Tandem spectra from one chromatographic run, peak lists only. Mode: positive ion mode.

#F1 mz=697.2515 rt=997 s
263.154 : 3, 395.145 : 2, 483.399 : 3, 504.519 : 2
514.428 : 6, 516.764 : 10, 517.450 : 12, 535.685 : 2
536.795 : 2, 598.358 : 5, 608.995 : 5, 610.109 : 3
621.581 : 2, 623.354 : 3, 638.428 : 100, 678.615 : 4
679.642 : 13, 680.428 : 6, 688.565 : 2

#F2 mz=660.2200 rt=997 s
163.060 : 6, 165.058 : 4, 237.079 : 95, 238.080 : 52
239.076 : 100, 240.077 : 24, 241.072 : 12, 312.099 : 3
313.096 : 8

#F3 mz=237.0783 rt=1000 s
95.132 : 5, 97.088 : 5, 104.111 : 32, 105.083 : 9
109.114 : 10, 137.151 : 3, 138.903 : 5, 148.997 : 3
152.976 : 5, 159.123 : 11, 161.163 : 3, 163.190 : 15
168.087 : 4, 172.035 : 3, 177.156 : 24, 178.184 : 8
179.191 : 12, 181.101 : 4, 191.124 : 7, 195.105 : 2
201.117 : 10, 209.243 : 14, 210.136 : 3, 219.076 : 100

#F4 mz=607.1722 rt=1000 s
147.066 : 4, 149.045 : 20, 163.060 : 100, 181.071 : 18
207.032 : 7, 221.085 : 9, 223.027 : 4, 225.043 : 21
237.079 : 63, 239.095 : 3, 241.037 : 5, 281.051 : 33
297.046 : 4, 299.062 : 20, 311.098 : 25, 341.019 : 7
355.069 : 3, 359.026 : 4, 385.116 : 4, 415.037 : 3
439.201 : 2, 495.267 : 7

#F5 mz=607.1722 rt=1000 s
132.941 : 6, 149.076 : 3, 162.974 : 75, 181.052 : 3
207.018 : 4, 223.022 : 3, 225.000 : 3, 237.012 : 100
281.059 : 4, 311.036 : 77, 355.098 : 4, 385.036 : 73
429.089 : 5, 495.297 : 4, 503.114 : 2, 522.202 : 2
533.258 : 3, 547.363 : 3, 551.206 : 34, 571.476 : 3
588.443 : 5, 589.455 : 17, 590.458 : 3

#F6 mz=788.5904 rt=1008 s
125.000 : 4, 152.810 : 2, 184.073 : 100, 301.272 : 2
323.306 : 2, 340.162 : 2, 351.897 : 2, 414.082 : 2
477.349 : 2, 502.333 : 3, 559.101 : 2, 670.082 : 3
710.472 : 2, 726.184 : 2

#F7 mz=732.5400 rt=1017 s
183.953 : 100, 184.950 : 30, 185.992 : 11, 591.432 : 3
732.535 : 2

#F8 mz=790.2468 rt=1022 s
124.999 : 4, 147.065 : 4, 149.045 : 12, 184.073 : 100
207.031 : 3, 221.084 : 4, 223.064 : 12, 225.043 : 8
237.079 : 56, 266.999 : 12, 281.051 : 30, 285.010 : 19
299.062 : 18, 311.098 : 3, 341.018 : 33, 355.070 : 81
359.029 : 24, 371.102 : 3, 415.037 : 6, 429.088 : 10

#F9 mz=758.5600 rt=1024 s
184.008 : 100, 185.004 : 28, 186.006 : 10

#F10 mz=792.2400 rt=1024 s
183.976 : 100, 281.002 : 8, 282.022 : 4, 283.057 : 4
299.042 : 3, 355.048 : 6, 356.088 : 3, 357.022 : 4
371.004 : 5, 372.114 : 3, 373.060 : 4, 429.004 : 11
429.999 : 7, 431.067 : 12, 445.069 : 3, 445.998 : 2
447.097 : 7, 482.263 : 2, 503.026 : 14, 504.001 : 13
504.984 : 29, 520.068 : 2, 521.087 : 5, 742.057 : 6
743.059 : 38, 757.033 : 15

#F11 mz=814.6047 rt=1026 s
91.054 : 2, 93.070 : 3, 95.086 : 6, 119.085 : 2
123.116 : 3, 133.102 : 3, 146.982 : 39, 184.073 : 21
203.178 : 3, 204.182 : 3, 341.304 : 10, 342.308 : 16
343.310 : 6, 375.269 : 2, 513.238 : 4, 609.489 : 21
627.540 : 3, 628.538 : 2, 629.541 : 24, 631.469 : 100
755.461 : 16, 796.567 : 2, 814.593 : 9

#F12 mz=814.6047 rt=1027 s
627.461 : 13, 628.505 : 21, 629.477 : 100, 631.378 : 13
755.407 : 84, 756.452 : 96

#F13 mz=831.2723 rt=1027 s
183.973 : 100, 185.047 : 17, 238.248 : 3, 250.240 : 33
251.297 : 9, 256.222 : 3, 265.227 : 2, 477.301 : 4
488.486 : 26, 489.427 : 15, 491.556 : 4, 506.483 : 43
507.488 : 24, 544.479 : 4, 646.729 : 2, 647.510 : 12
648.278 : 4, 668.569 : 6, 669.739 : 4, 711.580 : 16
770.452 : 10, 771.411 : 57, 772.512 : 56, 778.450 : 3
812.528 : 5, 813.573 : 7

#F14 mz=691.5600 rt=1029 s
125.000 : 4, 184.073 : 100, 185.077 : 26, 186.078 : 12

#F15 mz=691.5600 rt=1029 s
184.024 : 100, 185.024 : 34, 186.051 : 13, 593.494 : 3
672.459 : 3, 673.509 : 15

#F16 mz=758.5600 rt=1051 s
184.048 : 100, 185.018 : 30, 186.021 : 11

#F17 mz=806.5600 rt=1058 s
184.029 : 17, 621.525 : 4, 622.504 : 19, 623.493 : 9
745.620 : 12, 746.487 : 100, 747.432 : 40

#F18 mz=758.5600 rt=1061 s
183.977 : 100, 185.005 : 28, 186.006 : 10

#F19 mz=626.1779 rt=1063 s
149.045 : 6, 163.061 : 7, 221.084 : 17, 237.080 : 24
239.095 : 5, 266.999 : 4, 281.051 : 15, 285.010 : 7
299.062 : 10, 341.018 : 2, 355.070 : 100, 371.065 : 7
400.985 : 9, 415.037 : 9, 418.996 : 2, 429.089 : 2
489.056 : 4

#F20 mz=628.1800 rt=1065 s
149.045 : 6, 163.061 : 8, 165.057 : 2, 221.085 : 17
222.085 : 4, 223.081 : 6, 237.079 : 24, 238.080 : 7
239.077 : 10, 281.051 : 11, 282.052 : 4, 283.048 : 8
285.010 : 3, 299.063 : 7, 300.063 : 3, 301.060 : 6
355.070 : 63, 356.071 : 37, 357.068 : 100, 371.065 : 4
372.066 : 2, 373.062 : 6, 400.984 : 3, 401.985 : 2
402.983 : 8, 415.036 : 4, 416.037 : 4, 417.035 : 10
420.993 : 2, 431.087 : 2, 491.054 : 7, 579.125 : 2

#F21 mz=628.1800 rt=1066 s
237.049 : 68, 238.020 : 23, 239.039 : 40, 283.089 : 2
341.263 : 20, 342.320 : 4, 355.021 : 60, 356.042 : 35
357.045 : 100, 370.990 : 2, 373.004 : 5, 577.094 : 5
578.924 : 97, 594.274 : 2, 595.027 : 27, 609.880 : 5
611.019 : 44

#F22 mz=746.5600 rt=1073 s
184.010 : 100, 184.992 : 28, 186.004 : 10, 622.444 : 3

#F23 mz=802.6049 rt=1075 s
93.927 : 6, 139.937 : 6, 146.982 : 60, 162.988 : 7
184.073 : 100, 184.865 : 6, 185.078 : 9, 192.004 : 9
213.766 : 6, 234.182 : 6, 253.146 : 7, 306.926 : 7
444.216 : 22, 445.222 : 20, 450.534 : 6, 502.326 : 9
518.829 : 6, 590.894 : 6, 597.492 : 15, 618.524 : 7
619.464 : 90, 654.734 : 6, 683.454 : 16, 765.131 : 7
796.230 : 6

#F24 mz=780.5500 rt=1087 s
183.954 : 100, 420.254 : 2, 596.353 : 5, 597.464 : 2
600.470 : 3, 719.446 : 3, 720.334 : 26, 721.385 : 11

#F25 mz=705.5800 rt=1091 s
125.000 : 2, 184.073 : 100, 185.077 : 26, 186.078 : 12

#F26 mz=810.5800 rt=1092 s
125.000 : 4, 184.073 : 100, 185.077 : 26, 186.078 : 16
187.081 : 2

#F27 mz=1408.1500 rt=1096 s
685.478 : 3, 686.512 : 4, 703.551 : 90, 704.537 : 100
705.524 : 22, 717.493 : 3, 718.611 : 3, 886.581 : 55
887.580 : 76, 888.557 : 18

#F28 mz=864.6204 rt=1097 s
520.577 : 7, 521.565 : 8, 522.558 : 11, 539.608 : 2
703.662 : 5, 806.604 : 100, 846.556 : 52, 847.193 : 2

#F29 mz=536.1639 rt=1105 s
147.066 : 17, 149.045 : 48, 167.056 : 5, 221.085 : 14
223.064 : 10, 225.043 : 3, 239.095 : 4, 281.051 : 100
299.062 : 65, 326.966 : 14, 341.018 : 16, 344.977 : 16
355.071 : 3, 359.029 : 11, 415.037 : 51, 503.109 : 3

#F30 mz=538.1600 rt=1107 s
147.066 : 26, 148.064 : 3, 149.045 : 81, 150.044 : 11
151.042 : 21, 167.056 : 9, 221.084 : 17, 222.085 : 3
223.066 : 13, 224.064 : 3, 225.057 : 6, 227.040 : 2
239.095 : 5, 281.051 : 84, 282.052 : 40, 283.049 : 100
299.062 : 50, 300.062 : 28, 301.059 : 64, 326.965 : 7
327.966 : 8, 328.963 : 17, 341.018 : 8, 342.019 : 6
343.015 : 22, 344.977 : 9, 345.977 : 8, 346.974 : 24
357.068 : 4, 359.029 : 5, 360.028 : 3, 361.026 : 13
415.037 : 10, 416.037 : 11, 417.035 : 74, 505.107 : 4

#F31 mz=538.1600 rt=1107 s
280.963 : 8, 281.988 : 4, 282.976 : 12, 298.904 : 2
300.970 : 2, 504.124 : 3, 505.015 : 40, 520.983 : 100

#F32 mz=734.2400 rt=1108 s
184.018 : 68, 185.034 : 13, 237.050 : 5, 238.043 : 3
239.122 : 5, 683.588 : 3, 685.065 : 100

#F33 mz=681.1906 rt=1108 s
147.066 : 3, 149.045 : 10, 163.060 : 27, 181.071 : 5
207.031 : 2, 221.084 : 9, 225.043 : 6, 237.079 : 100
239.095 : 3, 281.051 : 11, 285.009 : 3, 299.062 : 8
311.098 : 6, 341.019 : 2, 355.069 : 6

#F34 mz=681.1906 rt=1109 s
163.010 : 16, 206.997 : 8, 223.039 : 3, 237.084 : 100
281.134 : 3, 311.065 : 12, 355.085 : 2, 385.079 : 9
429.121 : 2, 459.104 : 12

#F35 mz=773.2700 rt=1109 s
126.073 : 2, 171.199 : 2, 184.073 : 100, 185.077 : 27
186.077 : 15, 261.851 : 2, 269.092 : 2, 373.054 : 2
465.485 : 3, 482.117 : 2, 590.806 : 2

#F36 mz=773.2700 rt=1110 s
184.075 : 100, 185.185 : 28, 186.047 : 20, 464.356 : 4
479.420 : 3, 481.421 : 4, 528.304 : 4, 531.518 : 2
587.775 : 3, 616.444 : 7, 620.605 : 3, 713.427 : 31
714.553 : 4, 728.683 : 3, 754.774 : 4, 755.682 : 10
756.406 : 5

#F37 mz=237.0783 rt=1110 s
104.120 : 55, 127.003 : 10, 161.994 : 3, 171.174 : 4
175.146 : 5, 176.999 : 12, 178.937 : 6, 191.131 : 20
195.061 : 29, 207.058 : 12, 209.198 : 7, 219.222 : 100

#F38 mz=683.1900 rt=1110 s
147.066 : 3, 149.045 : 13, 163.060 : 35, 164.059 : 5
165.057 : 5, 181.071 : 8, 207.031 : 2, 207.067 : 2
209.028 : 2, 221.083 : 8, 225.044 : 4, 237.079 : 100
238.080 : 26, 239.076 : 36, 247.928 : 2, 281.052 : 7
282.052 : 3, 283.052 : 5, 285.012 : 3, 299.065 : 3
300.059 : 3, 301.058 : 4, 304.227 : 2, 311.101 : 4
313.094 : 3, 355.074 : 3, 357.067 : 4, 479.734 : 2
519.984 : 3, 542.491 : 9, 598.534 : 2, 624.831 : 2

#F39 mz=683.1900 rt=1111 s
162.974 : 16, 164.082 : 2, 165.137 : 2, 207.088 : 10
208.086 : 4, 208.979 : 10, 223.112 : 6, 225.078 : 3
237.030 : 100, 238.047 : 41, 239.029 : 51, 281.262 : 5
282.084 : 2, 283.075 : 2, 311.118 : 15, 312.122 : 13
313.237 : 9, 343.014 : 2, 357.152 : 4, 380.389 : 5
381.298 : 3, 385.094 : 8, 386.194 : 4, 387.167 : 12
459.203 : 3, 460.153 : 3, 461.193 : 14, 505.287 : 3
542.428 : 15, 640.430 : 13, 652.502 : 3, 674.311 : 2

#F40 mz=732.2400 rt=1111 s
184.073 : 100, 237.079 : 34, 238.080 : 10, 239.076 : 11

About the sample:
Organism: Homo sapiens
Instrument: LTQ Velos ETD
Study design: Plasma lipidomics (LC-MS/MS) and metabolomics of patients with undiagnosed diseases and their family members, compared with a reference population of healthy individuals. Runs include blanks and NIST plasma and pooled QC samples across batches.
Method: LC-MS/MS lipidomics, positive mode
Clinical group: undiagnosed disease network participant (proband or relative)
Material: blood plasma
Study: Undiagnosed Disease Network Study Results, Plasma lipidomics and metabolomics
